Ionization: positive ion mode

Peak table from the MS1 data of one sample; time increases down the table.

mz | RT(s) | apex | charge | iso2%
420.149 | 358 | 4.4e1 | - | -
610.208 | 358 | 4.2e1 | - | -
610.213 | 362 | 4.0e1 | - | -
369.117 | 363 | 1.2e2 | - | -
592.182 | 370 | 3.5e1 | - | -
576.178 | 371 | 6.1e1 | - | -
207.066 | 371 | 6.5e1 | - | -
141.960 | 377 | 7.6e1 | 1 | -
596.124 | 380 | 5.0e1 | - | -
156.970 | 380 | 3.6e1 | - | -
182.985 | 380 | 3.4e1 | - | -
597.133 | 380 | 3.4e1 | - | -
525.202 | 381 | 1.0e2 | - | -
191.144 | 381 | 5.8e1 | - | -
544.217 | 381 | 5.4e1 | - | -
526.211 | 382 | 3.5e1 | - | -
154.991 | 383 | 5.6e1 | - | -
525.194 | 384 | 8.0e1 | - | -
182.975 | 387 | 4.7e1 | - | -
110.021 | 388 | 4.1e1 | - | -
169.979 | 388 | 3.6e1 | - | -
559.200 | 390 | 3.4e1 | - | -
102.014 | 391 | 4.6e1 | - | -
141.960 | 394 | 8.2e1 | - | -
182.979 | 398 | 3.8e1 | - | -
158.003 | 399 | 1.1e2 | - | -
128.950 | 401 | 7.5e1 | - | -
454.191 | 401 | 3.5e1 | - | -
335.065 | 401 | 3.4e1 | - | -
169.980 | 401 | 3.3e1 | - | -
171.996 | 407 | 3.3e1 | - | -
182.982 | 416 | 3.7e1 | - | -
169.975 | 417 | 3.4e1 | - | -
128.952 | 418 | 1.0e2 | - | -
154.989 | 420 | 6.1e1 | - | -
111.984 | 420 | 4.8e1 | - | -
159.968 | 420 | 3.4e1 | - | -
156.967 | 422 | 3.5e1 | - | -
159.969 | 428 | 3.3e1 | - | -
102.016 | 429 | 4.3e1 | - | -
128.954 | 431 | 9.3e1 | - | -
102.012 | 432 | 4.1e1 | - | -
163.039 | 434 | 3.3e1 | - | -
154.990 | 436 | 5.2e1 | - | -
226.182 | 437 | 4.5e1 | 1 | -
186.958 | 438 | 1.1e2 | 1 | -
182.979 | 438 | 3.3e1 | - | -
169.979 | 440 | 3.8e1 | - | -
111.984 | 441 | 4.7e1 | - | -
130.967 | 445 | 1.1e2 | - | -
141.962 | 446 | 8.1e1 | - | -
154.991 | 451 | 4.9e1 | - | -
102.013 | 451 | 4.5e1 | - | -
171.995 | 451 | 3.2e1 | - | -
159.967 | 453 | 3.4e1 | - | -
154.991 | 460 | 5.1e1 | - | -
154.988 | 463 | 5.4e1 | - | -
141.961 | 464 | 7.2e1 | - | -
149.953 | 464 | 3.5e1 | - | -
102.013 | 466 | 4.4e1 | - | -
169.981 | 468 | 4.3e1 | - | -
169.976 | 475 | 3.5e1 | - | -
518.110 | 477 | 5.6e1 | - | -
335.057 | 477 | 4.4e1 | - | -
519.115 | 478 | 3.8e1 | - | -
149.954 | 478 | 3.5e1 | - | -
482.223 | 478 | 8.6e1 | 1 | -
317.052 | 478 | 3.6e1 | - | -
169.979 | 478 | 3.5e1 | - | -
335.063 | 482 | 4.2e1 | - | -
102.016 | 483 | 4.5e1 | - | -
111.982 | 483 | 3.4e1 | - | -
335.057 | 484 | 4.5e1 | - | -
149.956 | 484 | 3.2e1 | - | -
317.051 | 484 | 3.2e1 | - | -
186.958 | 489 | 1.1e2 | - | -
182.976 | 490 | 3.6e1 | - | -
228.195 | 491 | 8.3e1 | - | -
130.967 | 491 | 1.0e2 | - | -
154.990 | 493 | 5.6e1 | - | -
149.954 | 494 | 3.2e1 | - | -
159.967 | 495 | 3.4e1 | 1 | -
130.009 | 496 | 8.7e1 | - | -
169.979 | 497 | 3.8e1 | - | -
228.197 | 504 | 6.1e1 | - | -
102.017 | 504 | 4.1e1 | - | -
149.958 | 504 | 3.5e1 | - | -
186.958 | 506 | 1.0e2 | - | -
141.961 | 507 | 7.4e1 | - | -
154.989 | 507 | 4.9e1 | - | -
182.986 | 507 | 3.5e1 | - | -
149.954 | 509 | 3.2e1 | - | -
112.017 | 509 | 5.1e1 | - | -
159.965 | 514 | 3.3e1 | - | -
154.992 | 518 | 4.6e1 | - | -
182.981 | 518 | 3.4e1 | - | -
141.960 | 520 | 7.0e1 | - | -
154.988 | 521 | 4.8e1 | - | -
102.013 | 521 | 4.5e1 | - | -
130.009 | 524 | 7.9e1 | - | -
111.984 | 528 | 4.8e1 | - | -
149.953 | 528 | 4.0e1 | - | -
154.987 | 528 | 5.6e1 | - | -
154.991 | 529 | 5.0e1 | - | -
675.268 | 531 | 4.7e1 | 1 | -
111.985 | 532 | 4.5e1 | - | -
182.978 | 532 | 3.6e1 | - | -
409.162 | 534 | 8.5e1 | 1 | -
425.141 | 534 | 7.4e1 | - | -
488.259 | 534 | 5.0e1 | - | -
486.100 | 535 | 9.3e1 | 1 | -
366.040 | 535 | 3.4e1 | - | -
267.122 | 535 | 1.2e2 | 1 | -
466.220 | 535 | 1.1e2 | - | -
281.100 | 535 | 6.4e1 | 1 | -
369.170 | 535 | 5.1e1 | - | -
419.224 | 536 | 8.8e1 | - | -
433.241 | 536 | 4.2e1 | - | -
432.238 | 538 | 1.1e2 | - | -
389.186 | 538 | 8.0e1 | - | -
488.262 | 538 | 4.3e1 | - | -
149.955 | 541 | 3.4e1 | - | -
154.992 | 544 | 4.9e1 | - | -
790.388 | 545 | 6.4e1 | - | -
139.987 | 547 | 3.4e1 | - | -
149.953 | 547 | 3.3e1 | - | -
281.102 | 548 | 4.5e1 | - | -
425.143 | 549 | 4.5e1 | - | -
141.960 | 549 | 6.9e1 | - | -
102.013 | 549 | 3.5e1 | - | -
486.103 | 551 | 4.3e1 | - | -
405.214 | 551 | 3.3e1 | - | -
159.966 | 551 | 3.2e1 | - | -
432.238 | 554 | 9.0e1 | - | -
149.953 | 556 | 3.4e1 | - | -
242.283 | 557 | 6.0e1 | - | -
102.013 | 557 | 3.4e1 | - | -
486.096 | 558 | 4.5e1 | - | -
474.250 | 559 | 7.7e1 | - | -
389.183 | 560 | 4.2e1 | - | -
369.169 | 560 | 3.3e1 | - | -
186.956 | 562 | 9.2e1 | - | -
154.989 | 562 | 4.4e1 | - | -
111.984 | 562 | 4.0e1 | - | -
425.139 | 563 | 4.7e1 | - | -
486.097 | 563 | 4.1e1 | - | -
281.102 | 563 | 3.5e1 | - | -
139.988 | 563 | 3.3e1 | - | -
389.190 | 564 | 4.7e1 | - | -
409.164 | 564 | 4.5e1 | - | -
154.993 | 568 | 4.3e1 | - | -
154.991 | 572 | 4.4e1 | - | -
156.975 | 572 | 3.4e1 | - | -
186.958 | 572 | 9.8e1 | - | -
182.981 | 573 | 3.3e1 | - | -
242.285 | 574 | 5.5e1 | - | -
184.985 | 575 | 3.7e1 | - | -
169.980 | 575 | 3.4e1 | - | -
149.955 | 576 | 4.8e1 | - | -
112.015 | 577 | 7.0e1 | - | -
111.983 | 580 | 4.0e1 | - | -
102.014 | 584 | 4.2e1 | - | -
169.979 | 586 | 3.3e1 | - | -
141.960 | 586 | 7.5e1 | - | -
158.003 | 588 | 9.5e1 | - | -
111.985 | 589 | 4.1e1 | - | -
242.283 | 590 | 4.8e1 | - | -
139.988 | 592 | 3.8e1 | - | -
115.965 | 593 | 3.3e1 | - | -
154.991 | 597 | 4.3e1 | - | -
154.986 | 598 | 4.5e1 | - | -
332.285 | 600 | 3.8e1 | - | -
337.236 | 601 | 7.0e1 | - | -
191.180 | 601 | 8.8e1 | - | -
297.244 | 601 | 6.1e1 | - | -
347.301 | 602 | 4.1e1 | - | -
332.277 | 602 | 3.7e1 | - | -
154.994 | 603 | 4.2e1 | - | -
209.189 | 605 | 3.4e1 | - | -
381.262 | 605 | 8.6e1 | - | -
391.319 | 606 | 5.2e1 | - | -
341.264 | 606 | 4.3e1 | 1 | -
341.269 | 607 | 5.8e1 | - | -
135.117 | 607 | 8.7e1 | - | -
154.990 | 607 | 5.3e1 | - | -
376.306 | 608 | 1.0e2 | - | -
158.005 | 610 | 8.0e1 | - | -
151.097 | 610 | 4.7e1 | - | -
141.961 | 611 | 7.2e1 | - | -
420.330 | 613 | 6.1e1 | - | -
337.233 | 613 | 5.1e1 | 1 | -
186.959 | 613 | 8.7e1 | - | -
182.976 | 614 | 4.7e1 | - | -
139.987 | 616 | 3.9e1 | - | -
139.990 | 616 | 4.0e1 | - | -
381.259 | 618 | 6.5e1 | - | -
149.952 | 618 | 4.6e1 | - | -
337.238 | 618 | 5.4e1 | - | -
297.240 | 618 | 3.6e1 | - | -
149.956 | 619 | 4.0e1 | - | -
